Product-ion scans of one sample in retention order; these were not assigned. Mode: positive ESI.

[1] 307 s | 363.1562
m/e;height
79.010;73
125.094;83
134.091;77
154.934;89
161.109;77
218.032;77
249.109;112
255.044;73
266.081;77
266.970;118
292.149;105
315.154;77
361.211;195
363.156;1000

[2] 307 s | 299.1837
m/e;height
81.068;100
97.103;148
115.078;89
131.089;96
205.083;79
217.046;134
220.960;96
221.066;110
231.111;86
245.217;93
267.080;76
281.888;89
283.185;69
299.186;1000

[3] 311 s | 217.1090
m/e;height
84.080;431
98.989;362
103.006;362
131.039;448
133.939;448
138.063;466
164.072;397
170.974;293
185.827;448
194.106;310
195.119;1000
196.095;534
204.082;483
211.957;327

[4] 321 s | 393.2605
m/e;height
95.045;49
99.080;85
136.941;67
138.036;56
268.908;49
312.139;72
327.949;85
338.365;61
341.245;52
348.988;49
353.176;101
375.243;58
391.236;49
393.263;1000

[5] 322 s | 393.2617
m/e;height
166.096;62
173.021;58
178.969;58
198.029;56
207.043;58
226.952;71
285.093;80
294.952;67
303.133;56
309.054;62
326.057;56
340.064;73
353.156;120
393.259;1000

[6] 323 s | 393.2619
m/e;height
161.067;47
176.968;59
217.998;53
241.090;72
245.071;45
303.143;53
330.105;53
336.203;49
338.655;70
340.926;68
353.159;47
357.184;61
374.014;59
393.258;1000

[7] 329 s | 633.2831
m/e;height
227.010;80
228.024;77
247.080;103
285.212;80
320.139;165
434.656;80
448.080;89
499.958;97
529.743;94
553.249;80
584.780;83
590.034;80
631.443;248
633.282;1000

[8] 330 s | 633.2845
m/e;height
175.131;47
272.208;50
320.139;198
320.801;50
323.145;47
412.010;47
510.188;52
523.115;55
531.178;47
537.281;45
538.286;49
561.583;45
588.211;52
633.282;1000

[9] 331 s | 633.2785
m/e;height
252.991;42
273.047;44
306.039;47
320.145;53
321.143;44
403.192;44
418.717;47
418.886;46
497.233;56
571.308;49
622.027;42
631.234;47
631.382;73
633.278;1000

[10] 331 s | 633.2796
m/e;height
186.986;65
245.114;57
320.144;118
358.236;53
398.675;73
431.139;75
540.034;55
572.209;96
587.218;59
601.394;65
622.023;55
630.389;83
631.332;59
633.279;1000

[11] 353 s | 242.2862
m/e;height
85.100;103
141.087;50
158.971;39
167.085;39
190.970;44
197.048;44
213.006;44
223.175;52
238.079;46
242.284;1000

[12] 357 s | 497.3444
m/e;height
118.002;86
184.075;241
213.036;92
310.043;106
317.101;100
328.112;86
387.041;77
398.188;77
432.910;117
433.187;95
446.287;117
473.247;77
495.329;169
497.345;1000
